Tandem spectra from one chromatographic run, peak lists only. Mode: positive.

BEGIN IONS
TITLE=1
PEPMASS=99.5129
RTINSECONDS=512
97.011 999
88.006 371
98.005 256
79.996 188
78.997 180
96.011 159
97.081 148
END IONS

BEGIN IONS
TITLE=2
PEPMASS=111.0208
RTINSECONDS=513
97.010 999
88.004 827
106.016 462
78.999 447
98.006 316
89.002 186
109.018 159
83.999 83
101.012 80
91.010 67
79.997 62
100.013 61
97.952 41
83.105 39
107.013 31
75.936 24
100.960 21
END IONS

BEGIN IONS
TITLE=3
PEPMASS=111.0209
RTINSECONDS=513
97.010 999
88.005 668
106.015 300
78.999 230
89.001 226
98.008 204
109.020 122
107.013 97
100.013 73
79.997 57
84.994 39
83.998 31
99.068 25
93.001 24
99.004 24
101.017 24
111.022 21
END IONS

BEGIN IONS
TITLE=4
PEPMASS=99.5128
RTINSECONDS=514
97.010 999
88.005 503
79.000 423
98.006 275
91.010 170
83.084 159
87.908 62
89.002 46
END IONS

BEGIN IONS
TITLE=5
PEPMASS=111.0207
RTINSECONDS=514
97.010 999
88.004 883
106.016 408
98.007 283
89.003 253
78.999 235
107.012 96
79.996 94
83.997 89
109.020 75
101.010 75
87.982 44
100.012 36
106.921 35
84.945 34
97.067 34
91.010 32
96.007 31
95.015 29
108.997 26
93.070 26
END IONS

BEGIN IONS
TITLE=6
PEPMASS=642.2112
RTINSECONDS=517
237.080 999
355.068 508
371.104 391
356.076 239
267.001 230
299.061 230
223.065 214
281.054 206
285.011 200
225.044 184
372.103 182
239.073 164
373.103 151
297.081 148
429.092 134
209.013 129
207.033 129
357.068 126
445.122 119
239.096 117
238.083 107
207.070 104
268.000 103
359.027 97
191.004 84
224.064 82
250.966 79
226.040 76
268.978 74
301.057 72
208.033 69
341.013 67
123.044 66
639.309 62
283.029 62
361.024 54
END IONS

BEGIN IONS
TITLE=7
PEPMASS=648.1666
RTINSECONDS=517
648.168 999
356.071 561
329.156 455
645.316 418
239.091 325
237.110 315
123.040 292
121.102 285
371.103 285
208.035 279
645.503 256
225.060 249
181.091 236
301.060 236
137.096 229
182.087 226
355.077 222
193.122 219
255.121 219
374.104 213
343.180 206
357.070 202
372.107 199
300.059 192
339.175 192
287.011 186
341.151 183
123.084 173
239.128 173
585.476 173
83.088 169
101.060 169
165.084 169
237.077 169
253.098 169
197.082 166
END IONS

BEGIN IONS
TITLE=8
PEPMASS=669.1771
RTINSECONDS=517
239.096 999
149.047 733
147.066 618
299.063 588
221.087 572
167.056 560
355.070 478
489.053 478
418.993 401
577.123 338
240.096 332
475.011 287
400.986 261
419.993 254
359.028 247
123.042 222
225.045 209
357.073 194
420.996 194
416.044 191
384.952 182
326.964 174
285.013 164
281.049 163
168.061 151
415.036 149
429.089 148
402.960 142
207.036 137
477.003 136
268.981 126
329.157 125
267.000 125
356.073 124
169.058 119
197.081 119
END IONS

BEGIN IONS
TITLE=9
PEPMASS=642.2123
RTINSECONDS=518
355.069 999
237.081 978
123.042 761
356.070 496
285.009 482
225.043 473
371.099 396
207.033 361
373.106 317
123.079 311
283.266 311
372.102 302
266.997 292
357.071 263
101.059 211
238.078 202
639.334 194
149.045 181
281.057 177
299.055 175
399.210 173
247.174 169
113.061 167
313.165 167
640.327 167
123.117 163
223.066 156
239.082 154
329.162 150
209.080 148
223.091 148
282.053 148
445.109 146
191.004 144
429.101 144
361.027 138
END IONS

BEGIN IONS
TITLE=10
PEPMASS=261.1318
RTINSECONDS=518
261.132 999
117.953 56
151.144 51
139.078 50
153.028 45
111.116 41
150.083 39
177.109 35
259.090 35
170.943 33
148.990 30
173.012 27
216.148 24
END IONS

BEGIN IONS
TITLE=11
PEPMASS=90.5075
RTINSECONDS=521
88.005 999
89.005 693
88.116 283
END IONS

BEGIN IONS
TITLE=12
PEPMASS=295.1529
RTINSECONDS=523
295.151 999
281.052 966
293.143 915
237.113 892
293.176 779
283.030 430
248.987 383
265.025 383
225.040 336
195.096 322
191.008 271
123.042 252
151.113 247
183.048 229
153.021 224
202.127 210
193.087 205
234.110 196
135.076 191
207.033 187
214.958 187
219.097 187
293.098 187
90.974 177
238.112 177
111.075 173
267.000 173
113.059 168
143.069 168
201.042 168
81.068 163
285.034 163
175.982 159
223.123 159
176.981 154
237.236 154
END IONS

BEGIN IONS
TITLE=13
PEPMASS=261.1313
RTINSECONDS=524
261.130 999
97.059 113
178.963 104
227.906 89
228.900 89
209.010 86
104.991 84
101.060 79
138.101 79
190.075 79
134.072 74
259.110 72
119.087 69
147.084 69
240.003 69
234.079 67
114.103 64
158.109 54
178.142 52
183.097 49
END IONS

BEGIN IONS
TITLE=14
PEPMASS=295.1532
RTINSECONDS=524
295.154 999
293.168 850
267.003 818
293.138 771
123.042 511
265.021 474
123.080 414
237.110 409
97.065 400
283.034 395
179.002 372
176.983 325
235.134 321
224.127 293
190.999 279
203.000 260
281.053 260
179.066 246
182.084 246
209.010 232
277.109 223
165.052 218
248.999 218
267.097 218
239.027 205
149.101 200
193.119 195
233.822 195
157.127 190
223.097 181
163.110 177
95.049 172
196.100 172
205.016 167
248.245 167
81.069 163
END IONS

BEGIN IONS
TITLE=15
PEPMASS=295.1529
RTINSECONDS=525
293.173 999
293.140 895
295.151 840
283.043 628
225.045 579
281.046 562
237.118 464
221.117 415
194.996 399
191.004 366
267.002 360
248.994 344
195.096 333
165.088 284
207.103 262
235.097 257
265.024 251
167.111 235
245.038 229
81.030 224
83.087 218
206.088 218
206.143 218
95.088 202
220.974 202
111.080 197
84.014 191
177.090 191
227.025 191
127.115 186
217.137 186
264.098 186
180.069 180
99.079 175
161.125 175
178.964 175
END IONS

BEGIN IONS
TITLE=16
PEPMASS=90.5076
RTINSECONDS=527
88.004 999
78.998 174
83.998 174
79.994 125
89.002 116
END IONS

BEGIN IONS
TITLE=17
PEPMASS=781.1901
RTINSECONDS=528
781.190 999
355.073 115
371.103 115
431.087 113
693.990 111
373.104 102
123.042 99
267.001 91
223.067 84
372.101 74
300.067 71
225.044 70
299.067 67
356.072 63
283.054 61
446.119 56
430.090 55
359.029 52
224.068 52
429.094 51
226.049 48
301.058 47
281.053 44
207.030 44
285.014 42
287.005 41
357.070 40
181.084 37
255.120 37
268.987 37
360.031 37
251.125 35
251.964 34
343.012 34
298.090 32
286.008 31
END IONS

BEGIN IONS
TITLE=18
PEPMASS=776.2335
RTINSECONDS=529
371.103 999
355.071 889
299.063 635
223.065 542
429.088 521
285.011 507
372.104 486
267.000 441
297.082 439
225.043 438
445.125 392
207.032 373
281.052 319
373.097 280
446.122 249
359.030 222
356.069 218
300.063 178
250.968 172
283.033 165
265.017 158
167.056 142
447.126 128
149.047 127
693.993 124
123.042 113
430.093 109
431.088 106
301.058 105
357.075 105
268.003 102
268.996 100
191.002 99
504.112 95
282.053 93
248.989 92
END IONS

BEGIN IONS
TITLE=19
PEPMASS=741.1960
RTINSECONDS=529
299.064 999
281.053 353
429.090 308
359.030 298
300.062 288
503.111 277
239.098 252
149.046 234
415.039 234
355.072 216
147.067 177
225.044 168
430.090 159
301.061 136
167.057 136
221.085 123
360.031 116
504.110 107
416.036 103
431.088 91
356.070 83
207.033 78
344.977 74
267.000 73
341.020 73
282.053 71
505.104 71
326.968 71
417.035 60
283.041 57
285.009 55
295.104 55
248.990 53
265.021 52
91.058 49
240.097 47
END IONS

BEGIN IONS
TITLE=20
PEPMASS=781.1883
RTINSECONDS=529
781.186 999
355.072 151
373.103 134
372.101 113
371.101 101
223.066 100
299.065 93
225.046 89
266.999 80
693.991 71
149.047 67
285.014 62
281.056 51
356.071 49
357.066 49
283.051 48
287.004 47
447.120 47
300.067 43
207.034 42
268.994 39
267.999 35
286.011 35
429.089 35
297.091 33
123.042 32
430.085 32
446.126 31
255.119 31
282.050 31
301.053 30
181.087 30
362.027 29
342.019 27
374.102 27
224.065 25
END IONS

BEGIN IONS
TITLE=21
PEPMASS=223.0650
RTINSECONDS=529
207.034 999
223.065 800
191.003 507
209.015 372
192.009 219
214.986 161
182.970 125
117.079 122
211.016 115
84.939 112
155.978 112
197.987 110
75.027 105
162.971 105
221.114 105
135.961 102
120.995 99
165.083 97
207.172 97
140.073 94
139.079 87
200.971 87
190.931 84
114.957 79
163.111 79
196.979 79
119.083 76
102.948 71
116.976 69
177.125 69
159.946 64
112.867 61
165.986 61
151.025 54
160.957 54
208.036 54
END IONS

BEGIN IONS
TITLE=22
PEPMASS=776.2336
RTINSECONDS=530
371.102 999
355.071 643
299.062 584
225.043 452
429.088 431
445.126 379
267.000 284
223.064 282
359.028 262
285.015 258
207.033 250
281.053 207
297.083 195
372.102 188
123.041 181
356.075 175
431.089 154
301.060 148
446.121 145
373.096 143
693.995 133
360.029 132
503.110 131
283.037 118
300.065 117
341.028 110
286.015 107
167.054 105
430.092 103
209.012 101
282.052 100
250.971 99
265.019 92
357.059 87
268.982 77
773.423 74
END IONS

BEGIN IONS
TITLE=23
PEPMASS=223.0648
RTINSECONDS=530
223.066 999
207.033 922
191.004 447
209.012 322
200.972 235
153.961 187
208.033 132
192.005 127
156.990 103
180.980 98
210.993 91
155.977 77
163.111 67
112.085 66
182.969 66
101.061 64
149.083 63
130.946 60
133.065 60
123.077 58
116.998 55
132.973 54
160.956 54
177.974 54
179.960 54
205.124 54
122.012 51
127.977 51
163.969 51
178.982 51
133.010 49
142.967 48
148.049 48
163.072 48
175.979 48
210.081 48
END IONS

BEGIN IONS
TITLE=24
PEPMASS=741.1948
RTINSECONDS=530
299.063 999
149.046 376
207.032 340
239.098 323
281.051 274
359.028 270
503.102 264
300.062 246
429.087 246
265.019 223
167.059 201
225.045 193
147.068 181
221.084 179
282.053 169
301.062 150
504.109 145
208.035 139
430.089 138
415.036 136
209.079 127
341.021 125
266.997 124
355.075 119
360.035 119
503.137 109
739.359 105
241.095 102
99.043 93
170.090 87
344.976 87
131.038 84
625.369 83
739.415 81
209.012 79
518.939 73
END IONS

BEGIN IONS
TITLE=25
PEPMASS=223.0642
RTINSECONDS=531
223.066 999
207.036 863
191.003 776
209.009 442
133.013 264
200.971 241
153.960 171
123.081 163
118.999 153
155.975 140
141.932 114
182.960 103
101.059 99
210.012 99
130.956 93
165.037 93
208.041 83
154.994 78
205.083 72
177.956 70
212.265 70
147.091 68
165.092 68
134.013 62
159.119 62
176.986 62
197.080 60
197.977 58
142.000 54
194.997 54
207.171 54
156.092 52
178.963 52
112.051 50
210.977 50
97.064 39
END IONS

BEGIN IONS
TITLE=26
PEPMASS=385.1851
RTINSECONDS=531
225.042 999
223.063 759
207.033 642
255.126 563
123.042 444
383.210 381
299.059 376
149.045 343
209.016 319
179.070 294
181.088 286
195.100 270
190.998 267
197.077 256
253.105 248
137.061 245
385.185 231
99.042 220
281.051 220
179.109 204
105.069 201
109.063 201
183.061 185
237.115 185
210.016 180
196.070 163
95.087 158
167.056 152
266.998 144
81.069 142
323.182 142
383.133 139
318.325 136
296.169 125
229.003 122
383.169 122
END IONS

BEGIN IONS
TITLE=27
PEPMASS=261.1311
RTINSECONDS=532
261.133 999
225.046 119
99.042 111
204.954 103
148.059 94
188.090 94
201.138 84
101.063 76
154.090 76
162.074 76
138.098 74
161.056 70
130.949 62
163.114 62
97.064 58
221.847 58
128.109 56
259.205 56
202.870 52
193.869 46
134.963 44
102.946 42
218.150 40
END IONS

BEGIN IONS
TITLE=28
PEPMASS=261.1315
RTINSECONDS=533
261.133 999
207.133 74
203.140 65
162.075 62
202.870 54
151.023 44
160.995 44
157.074 39
190.128 36
159.083 32
182.948 32
207.032 32
155.108 30
191.014 30
183.103 28
167.016 22
218.015 22
237.891 16
END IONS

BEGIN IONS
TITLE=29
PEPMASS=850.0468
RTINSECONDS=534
808.005 999
808.997 178
850.049 124
675.986 94
255.124 74
212.919 66
847.439 64
165.945 62
251.120 60
228.909 59
157.085 53
237.112 52
181.085 51
197.077 50
183.064 49
431.946 46
246.930 45
563.977 45
248.917 43
124.046 43
403.212 43
123.043 42
299.925 42
225.930 41
271.115 41
635.975 41
236.960 40
677.000 38
168.075 38
245.935 38
455.220 38
210.920 36
126.970 36
473.221 36
137.095 35
655.974 35
END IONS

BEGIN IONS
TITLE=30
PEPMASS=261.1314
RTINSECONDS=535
261.132 999
165.095 127
109.103 101
137.097 98
195.981 96
233.152 91
183.098 86
171.997 84
184.988 84
221.064 84
97.063 81
195.002 79
182.995 69
200.101 67
245.158 67
112.049 62
201.103 62
203.878 57
114.072 55
161.099 55
206.048 46
201.019 38
END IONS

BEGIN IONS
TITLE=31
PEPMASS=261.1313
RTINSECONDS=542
261.133 999
113.062 185
223.063 142
109.067 127
127.076 100
83.051 85
215.018 85
218.877 85
207.141 81
185.005 78
103.036 74
212.019 74
245.096 72
169.084 70
111.119 66
189.092 64
178.964 62
154.966 59
243.884 53
115.088 51
79.001 49
212.995 42
123.108 28
END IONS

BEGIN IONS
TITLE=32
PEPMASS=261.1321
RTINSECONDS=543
261.130 999
87.961 92
95.085 79
99.044 75
219.144 75
123.081 71
141.023 71
102.065 68
135.019 68
179.993 68
201.112 68
201.069 41
190.006 34
240.032 32
END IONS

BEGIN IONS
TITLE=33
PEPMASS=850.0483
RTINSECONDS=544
808.003 999
245.936 187
809.009 168
675.968 118
299.928 65
228.908 54
387.193 49
179.070 48
239.123 48
124.044 47
543.957 46
810.019 46
359.937 44
523.963 44
291.195 43
155.000 42
181.086 41
329.159 41
489.228 41
236.958 39
227.926 39
165.950 38
451.958 38
197.071 37
210.922 37
399.203 36
175.987 35
199.006 35
223.930 35
248.925 35
345.150 35
236.088 34
191.111 33
225.927 33
431.924 33
846.427 33
END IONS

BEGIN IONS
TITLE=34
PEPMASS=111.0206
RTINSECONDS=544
88.005 999
97.010 864
106.015 449
98.005 289
78.999 260
89.002 214
83.996 81
109.021 77
100.015 74
101.013 42
99.004 27
92.005 25
75.928 23
79.974 21
79.996 21
101.074 21
84.995 20
END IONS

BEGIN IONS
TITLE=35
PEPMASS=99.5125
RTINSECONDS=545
88.005 999
97.011 901
89.006 667
98.009 485
78.999 221
79.997 204
84.066 179
80.049 157
96.015 136
97.915 81
END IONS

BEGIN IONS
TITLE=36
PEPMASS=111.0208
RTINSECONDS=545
88.005 999
97.010 999
98.007 343
106.016 308
79.000 291
89.002 255
100.016 153
83.997 116
107.012 95
94.000 88
111.021 44
91.008 42
90.003 41
88.083 37
93.001 37
95.024 37
93.069 30
97.902 30
101.011 30
83.048 27
98.962 26
90.969 23
END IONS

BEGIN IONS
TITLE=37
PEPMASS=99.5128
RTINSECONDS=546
88.004 999
97.009 514
98.007 318
79.998 175
97.989 133
79.000 105
END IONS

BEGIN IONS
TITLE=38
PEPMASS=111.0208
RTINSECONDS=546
88.005 999
97.010 763
78.998 271
106.014 237
98.007 233
89.002 163
83.997 133
107.014 76
100.012 64
109.018 61
98.966 51
101.010 42
79.995 41
99.005 29
111.021 28
91.005 22
96.049 21
END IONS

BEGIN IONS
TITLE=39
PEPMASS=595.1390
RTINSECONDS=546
167.055 999
123.042 594
475.002 591
149.047 566
91.057 560
310.310 417
147.067 374
197.078 346
265.102 318
593.270 310
593.294 307
493.012 301
402.965 290
418.999 290
209.086 273
181.084 265
237.113 262
109.063 250
419.996 245
309.330 228
97.065 220
297.142 220
195.100 211
226.045 200
361.033 189
148.066 177
137.132 175
181.112 175
141.162 169
137.059 166
211.094 166
221.089 166
179.063 160
235.249 160
255.118 160
319.190 160
END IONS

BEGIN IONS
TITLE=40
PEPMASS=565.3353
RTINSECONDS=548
565.337 999
137.056 165
123.043 162
282.284 161
563.375 116
237.106 111
221.119 110
563.275 101
101.060 96
121.104 92
562.360 90
233.112 89
493.248 89
95.084 82
321.164 79
254.115 73
315.152 73
265.151 72
333.243 72
137.033 70
180.976 70
281.135 68
551.230 68
179.071 66
285.137 66
123.080 65
191.110 65
310.313 63
563.565 63
199.094 62
249.087 62
397.243 62
139.104 61
158.073 61
170.199 61
330.966 61
END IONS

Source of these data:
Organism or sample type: Eggerthella lenta
Acquired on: maXis
Preparation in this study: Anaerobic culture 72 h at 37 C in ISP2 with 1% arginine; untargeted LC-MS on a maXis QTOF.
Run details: medium: ISP2 with 1% arginine; method: maXis; time: 72 h; setting: anaerobic, 37 C; strain: CC82BHI2
Dataset: UCSF E lenta cultures of 30 isolates
